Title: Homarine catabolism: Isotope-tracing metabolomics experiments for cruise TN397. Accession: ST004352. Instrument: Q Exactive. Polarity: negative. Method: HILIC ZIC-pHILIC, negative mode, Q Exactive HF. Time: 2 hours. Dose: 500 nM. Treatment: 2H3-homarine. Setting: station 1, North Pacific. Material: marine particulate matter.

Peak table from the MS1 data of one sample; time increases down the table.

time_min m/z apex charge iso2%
22.15 69.0163 4.8e4 - -
22.18 148.0620 4.7e4 - -
22.18 164.0652 4.4e4 - -
22.18 158.0546 4.2e4 - -
22.20 205.1595 4.4e4 - -
22.20 163.0699 3.7e4 - -
22.21 103.0139 4.0e4 - -
22.23 125.0459 4.0e4 - -
22.24 61.0271 1.0e5 - -
22.24 93.0195 4.2e4 - -
22.24 92.9589 3.8e4 - -
22.26 180.0774 6.8e4 - -
22.26 68.0243 5.0e4 - -
22.26 156.0407 4.4e4 - -
22.26 182.0566 4.2e4 - -
22.26 131.0435 4.0e4 - -
22.27 155.0455 5.0e4 - -
22.27 230.1047 4.1e4 - -
22.30 158.0717 4.9e4 - -
22.30 136.0144 4.8e4 - -
22.30 217.0728 4.7e4 - -
22.33 102.0186 4.0e4 - -
22.35 114.0186 1.7e5 - -
22.35 99.0077 4.1e4 - -
22.37 61.0174 2.9e5 - -
22.37 66.0166 4.2e4 - -
22.40 124.0588 4.6e4 - -
22.41 147.0556 4.6e4 - -
22.43 61.0088 1.6e5 - -
22.43 249.9705 7.4e4 - -
22.43 123.0384 7.1e4 - -
22.43 121.0591 5.0e4 - -
22.43 96.0274 3.8e4 - -
22.44 61.0269 1.0e5 - -
22.44 169.0514 5.3e4 - -
22.44 92.0260 5.3e4 - -
22.44 99.0441 4.0e4 - -
22.46 61.0359 9.6e4 - -
22.46 68.0243 4.3e4 - -
22.46 117.0033 4.0e4 - -
22.46 144.9746 3.7e4 - -
22.47 214.0808 8.2e4 - -
22.47 255.1001 4.4e4 - -
22.47 256.9468 4.3e4 - -
22.49 158.0716 6.0e4 - -
22.49 185.0464 5.3e4 - -
22.49 199.0621 4.9e4 - -
22.50 88.0393 4.0e4 - -
22.52 102.0550 4.6e4 - -
22.54 157.0115 4.3e4 - -
22.55 180.0411 4.6e4 - -
22.55 208.9497 4.0e4 - -
22.57 232.0841 4.3e4 - -
22.58 114.0186 1.7e5 - -
22.58 112.0506 5.5e4 - -
22.58 151.0392 4.5e4 - -
22.58 219.0884 4.2e4 - -
22.58 126.0664 4.0e4 - -
22.60 96.9764 5.4e4 - -
22.60 108.0274 3.9e4 - -
22.61 213.0738 7.7e4 - -
22.63 82.0481 4.0e4 - -
22.63 110.0368 3.7e4 - -
22.64 61.0016 1.8e5 - -
22.67 114.0186 1.6e5 - -
22.67 226.0734 4.7e4 - -
22.67 143.0706 4.3e4 - -
22.69 91.0389 6.2e4 - -
22.72 162.0779 6.6e4 - -
22.72 112.9846 4.7e4 - -
22.72 208.9495 4.2e4 - -
22.72 153.0662 4.2e4 - -
22.75 103.0291 4.9e4 - -
22.75 189.0414 4.3e4 - -
22.77 99.0441 4.4e4 - -
22.77 131.0435 3.9e4 - -
22.78 111.0553 3.6e5 - -
22.78 213.0738 8.3e4 - -
22.78 69.0163 5.2e4 - -
22.78 225.0893 4.8e4 - -
22.78 108.0323 4.7e4 - -
22.78 144.0195 4.5e4 - -
22.80 96.9590 3.5e5 - -
22.80 61.1150 1.9e5 - -
22.80 101.0346 1.1e5 - -
22.80 61.0271 7.4e4 - -
22.80 99.0553 5.5e4 - -
22.83 183.0672 5.0e4 - -
22.83 122.0431 3.7e4 - -
22.85 92.9589 4.1e4 - -
22.85 119.0479 3.8e4 - -
22.86 68.0243 6.1e4 - -
22.86 66.0166 5.7e4 - -
22.86 83.0321 4.5e4 - -
22.88 146.0545 7.3e4 - -
22.88 93.0192 6.0e4 - -
22.89 61.0268 8.2e4 - -
22.89 148.0621 5.5e4 - -
22.89 139.0140 4.2e4 - -
22.89 170.0466 4.1e4 - -
22.91 61.0048 4.7e4 - -
22.91 180.0410 3.9e4 - -
22.92 150.0301 1.5e5 - -
22.92 203.0936 7.4e4 - -
22.92 164.0653 4.3e4 - -
22.92 84.0444 3.7e4 - -
22.94 125.0711 5.2e4 - -
22.95 114.0186 2.0e5 - -
22.95 61.9982 1.0e5 - -
22.95 156.0408 5.4e4 - -
22.98 61.0175 2.5e5 - -
22.98 93.0195 4.6e4 - -
23.00 61.0273 7.8e4 - -
23.00 61.0103 4.4e4 - -
23.00 135.9818 4.3e4 - -
23.02 88.0029 1.1e5 - -
23.06 263.9118 5.9e4 - -
23.11 115.0059 4.5e4 - -
23.12 191.9752 9.8e4 - -
23.12 111.0383 3.7e4 - -
23.12 193.9729 3.7e4 - -
23.14 115.0292 7.5e4 - -
23.14 203.0935 5.8e4 - -
23.15 117.0033 4.6e4 - -
23.17 83.9930 1.2e5 - -
23.17 154.0251 4.7e4 - -
23.17 178.0731 4.1e4 - -
23.17 139.0617 3.7e4 - -
23.17 206.0681 3.7e4 - -
23.18 140.0457 2.7e5 - -
23.18 98.0349 1.7e5 - -
23.18 202.0732 1.3e5 - -
23.18 77.0134 4.1e4 - -
23.18 148.0621 3.8e4 - -
23.20 121.0033 4.1e4 - -
23.22 61.0175 2.2e5 - -
23.22 228.0698 5.1e4 - -
23.22 183.0672 5.1e4 - -
23.22 226.9085 4.5e4 - -
23.22 132.0388 3.7e4 - -
23.23 87.0076 2.3e5 - -
23.25 135.9818 5.3e4 - -
23.26 100.9982 5.9e4 - -
23.26 120.0275 4.5e4 - -
23.26 164.9389 3.8e4 - -
23.29 137.0459 1.3e5 - -
23.31 227.0578 4.6e4 - -
23.31 226.0733 4.4e4 - -
23.32 95.0604 6.4e4 - -
23.32 208.9497 5.1e4 - -
23.34 122.0237 9.6e4 - -
23.34 147.0556 7.1e4 - -
23.34 155.0356 4.6e4 - -
23.34 122.0716 3.7e4 - -
23.35 148.0621 5.8e4 - -
23.35 128.0093 5.3e4 - -
23.35 113.0234 4.1e4 - -
23.37 135.0668 9.3e4 - -
23.37 110.0369 4.9e4 - -
23.37 111.0383 4.5e4 - -
23.37 221.0678 4.4e4 - -
23.38 61.0268 7.1e4 - -
23.38 200.0938 5.4e4 - -
23.38 219.0885 4.9e4 - -
23.38 121.0592 4.9e4 - -
23.38 196.0625 4.4e4 - -
23.38 126.0664 4.0e4 - -
23.38 158.0717 3.9e4 - -
23.38 230.0683 3.7e4 - -
23.40 138.0664 2.4e5 - -
23.40 116.0343 1.0e5 - -
23.40 213.0736 7.6e4 - -
23.40 84.0444 6.6e4 - -
23.40 96.0274 6.1e4 - -
23.40 174.0416 5.1e4 - -
23.40 120.9714 4.1e4 - -
23.40 75.0087 4.1e4 - -
23.42 61.0089 1.4e5 - -
23.42 112.0142 7.0e4 - -
23.42 166.0252 6.3e4 - -
23.42 137.0712 4.2e4 - -
23.42 123.0667 3.9e4 - -
23.42 103.0026 3.8e4 - -
23.43 61.0020 1.9e5 - -
23.43 214.0807 6.9e4 - -
23.43 139.0617 5.9e4 - -
23.43 207.9531 5.6e4 - -
23.43 127.0391 4.5e4 - -
23.45 61.0361 9.3e4 - -
23.45 103.0291 4.0e4 - -
23.46 115.0058 5.2e4 - -
23.46 220.0838 4.9e4 - -
23.46 143.0706 4.1e4 - -
23.48 151.0253 6.6e4 - -
23.48 196.0724 5.5e4 - -
23.48 145.0400 4.8e4 - -
23.49 94.0117 3.8e4 - -
23.51 117.0199 1.5e5 - -
23.51 137.0541 8.6e4 - -
23.51 106.0162 8.0e4 - -
23.51 176.0824 6.9e4 - -
23.51 138.0382 6.2e4 - -
23.51 156.0560 5.7e4 - -
23.51 117.9278 5.4e4 - -
23.51 99.0207 4.3e4 - -
23.52 134.0715 1.2e5 - -
23.52 118.0037 9.8e4 - -
23.52 93.0195 6.9e4 - -
23.52 192.0775 6.7e4 - -
23.52 206.0681 6.4e4 - -
23.52 61.0369 5.1e4 - -
23.52 80.0005 4.9e4 - -
23.54 89.0134 2.6e5 - -
23.54 137.0459 2.3e5 - -
23.54 120.0275 6.3e4 - -
23.54 169.0514 6.0e4 - -
23.54 126.0665 5.6e4 - -
23.54 163.0255 4.3e4 - -
23.54 107.0605 3.8e4 - -
23.55 157.0114 5.5e4 - -
23.57 98.0430 4.0e4 - -
23.57 124.0025 3.7e4 - -
23.58 61.0090 1.1e5 - -
23.58 208.9495 4.9e4 - -
23.62 174.0667 1.0e5 - -
23.63 112.9982 1.6e5 - -
23.63 219.0886 9.6e4 - -
23.63 160.0621 8.9e4 - -
23.63 119.0354 7.6e4 - -
23.63 200.0574 7.1e4 - -
23.63 185.0464 6.2e4 - -
23.63 93.0195 6.2e4 - -
23.63 188.0462 5.7e4 - -
23.63 80.0127 3.9e4 - -
23.65 159.0305 1.1e5 - -
23.65 77.0134 5.7e4 - -
23.65 191.0933 5.2e4 - -
23.65 204.0525 3.9e4 - -
23.66 116.0343 1.4e5 - -
23.66 208.0725 5.1e4 - -
23.66 174.0304 5.0e4 - -
23.66 114.0299 4.0e4 - -
23.68 94.0036 3.3e5 - -
23.68 94.9920 2.6e5 - -
23.68 79.0290 1.4e5 - -
23.68 135.0385 9.5e4 - -
23.68 214.0799 7.1e4 - -
23.68 128.0456 6.9e4 - -
23.68 124.0032 5.6e4 - -
23.69 61.0271 1.0e5 - -
23.71 61.9982 9.5e4 - -
23.71 130.0137 4.4e4 - -
23.72 143.0355 7.9e4 - -
23.72 151.0141 5.4e4 - -
23.72 165.0664 5.0e4 - -
23.72 99.0440 5.0e4 - -
23.72 203.0934 4.9e4 - -
23.75 116.0787 5.0e4 - -
23.75 134.0238 4.6e4 - -
23.75 157.0612 4.5e4 - -
23.75 127.0391 3.7e4 - -
23.77 120.0193 3.2e5 - -
23.77 116.0244 2.7e5 1 -
23.77 88.0029 1.9e5 - -
23.77 108.0557 1.7e5 - -
23.77 94.0400 1.0e5 - -
23.77 190.0618 8.9e4 - -
23.77 126.0664 6.2e4 - -
23.77 146.0545 5.8e4 - -
23.77 74.0192 5.2e4 - -
23.77 244.0842 4.7e4 - -
23.77 197.0677 4.3e4 - -
23.77 145.0398 4.2e4 - -
23.77 128.0093 3.9e4 - -
23.79 61.0088 1.4e5 - -
23.79 123.0384 1.0e5 - -
23.79 164.0823 9.2e4 - -
23.79 206.0680 5.9e4 - -
23.79 220.0839 5.6e4 - -
23.79 184.0723 4.3e4 - -
23.79 215.0573 4.2e4 - -
23.80 153.0410 6.5e4 - -
23.80 164.9388 4.6e4 - -
23.80 96.9763 4.5e4 - -
23.82 142.0249 5.9e4 - -
23.82 206.0568 4.9e4 - -
23.82 135.9817 4.8e4 - -
23.82 208.9495 4.7e4 - -
23.83 219.0522 3.9e4 - -
23.85 232.0840 6.5e4 - -
23.85 98.0429 4.6e4 - -
23.86 188.0573 1.2e5 - -
23.86 112.0142 1.1e5 - -
23.86 207.0884 8.6e4 - -
23.86 110.0369 4.7e4 - -
23.88 94.0287 4.1e5 - -
23.88 137.0459 1.7e5 - -
23.88 63.9614 8.8e4 - -
23.89 121.0286 2.6e5 - -
23.89 134.9602 1.2e5 - -
23.89 163.0506 8.7e4 - -
23.89 214.0806 8.4e4 - -
23.89 61.0036 5.7e4 - -
23.89 120.0274 5.5e4 - -
23.89 103.0291 4.0e4 - -
23.91 199.0621 1.0e5 - -
23.91 124.0394 7.4e4 - -
23.91 145.0399 4.6e4 - -
23.91 101.9822 4.5e4 - -
23.91 111.0440 4.3e4 - -
23.92 61.0175 3.9e5 - -
23.92 206.0680 6.0e4 - -
23.92 84.0443 5.9e4 - -
23.92 138.0381 5.7e4 - -
23.92 144.0195 5.6e4 - -
23.94 176.0653 4.0e4 - -
23.98 157.0611 4.4e4 - -
23.98 176.0824 4.4e4 - -
24.00 164.9387 6.2e4 - -
24.00 93.0193 5.0e4 - -
24.02 114.0186 4.0e5 - -
24.02 135.9442 6.8e4 - -
24.02 227.0577 4.9e4 - -
24.03 171.0405 4.6e4 - -
24.06 188.0461 4.8e4 - -
24.06 208.9495 4.7e4 - -
24.08 61.0088 1.4e5 - -
24.08 61.9982 1.0e5 - -
24.08 117.0033 5.2e4 - -
24.09 94.9920 2.8e5 - -
24.09 92.0495 1.7e5 - -
24.09 157.0114 5.9e4 - -
24.11 213.0738 9.1e4 - -
24.11 93.0195 7.7e4 - -
24.11 138.9135 6.0e4 - -
24.11 124.0031 6.0e4 - -
24.11 112.0268 3.9e4 - -
24.11 127.0390 3.8e4 - -
24.12 137.0458 1.8e5 - -
24.12 63.9613 1.2e5 - -
24.12 161.0826 5.6e4 - -
24.12 112.0223 5.3e4 - -
24.14 126.0186 1.4e5 - -
24.14 106.0161 8.4e4 - -
24.14 147.0556 6.6e4 - -
24.14 111.0078 5.1e4 - -
24.14 100.0222 4.5e4 - -
24.14 144.0194 4.0e4 - -
24.15 61.0271 1.0e5 - -
24.15 117.0448 7.1e4 - -
24.15 184.0623 4.9e4 - -
24.15 115.0027 4.5e4 - -
24.15 114.0546 4.4e4 - -
24.17 138.0381 5.5e4 - -
24.17 198.0516 4.8e4 - -
24.18 116.0244 2.6e5 - -
24.18 84.0273 2.3e5 - -
24.18 116.0342 1.6e5 - -
24.18 96.0192 1.5e5 - -
24.18 176.0573 1.0e5 - -
24.18 141.0660 8.9e4 - -
24.18 77.9902 8.4e4 - -
24.18 99.9879 7.8e4 - -
24.18 90.0185 6.9e4 - -
24.18 110.0369 5.5e4 - -
24.20 112.0142 1.3e5 - -
24.20 145.0399 4.9e4 - -
24.22 98.0349 3.1e5 - -
24.22 97.0032 2.5e5 - -
24.22 165.0410 1.5e5 - -
24.22 165.0775 6.9e4 - -
24.22 204.0887 4.6e4 - -
24.22 174.0416 4.0e4 - -
24.23 61.0031 1.1e5 - -
24.23 153.0410 7.2e4 - -
24.23 192.0410 6.9e4 - -
24.23 219.0886 6.8e4 - -
24.23 147.0192 6.7e4 - -
24.23 164.0822 5.8e4 - -
24.23 197.0677 5.8e4 - -
24.23 172.0068 4.7e4 - -
24.23 226.9116 4.4e4 - -
24.26 61.0046 7.1e4 - -
24.26 111.0383 5.7e4 - -
24.26 162.0778 4.6e4 - -
24.28 84.0080 3.5e5 - -
24.28 100.0393 2.6e5 - -
24.28 112.0394 2.4e5 - -
24.28 137.0459 2.0e5 - -
24.28 196.0724 5.9e4 - -
24.28 164.0652 5.1e4 - -
24.28 230.0683 4.4e4 - -
24.29 228.0889 5.5e4 - -
24.29 119.0479 4.7e4 - -
24.29 198.0783 3.9e4 - -
24.31 198.0227 5.5e4 - -
24.31 163.0255 4.2e4 - -
24.31 207.9532 4.2e4 - -
24.32 171.0405 6.3e4 - -
24.35 153.0298 1.7e5 - -
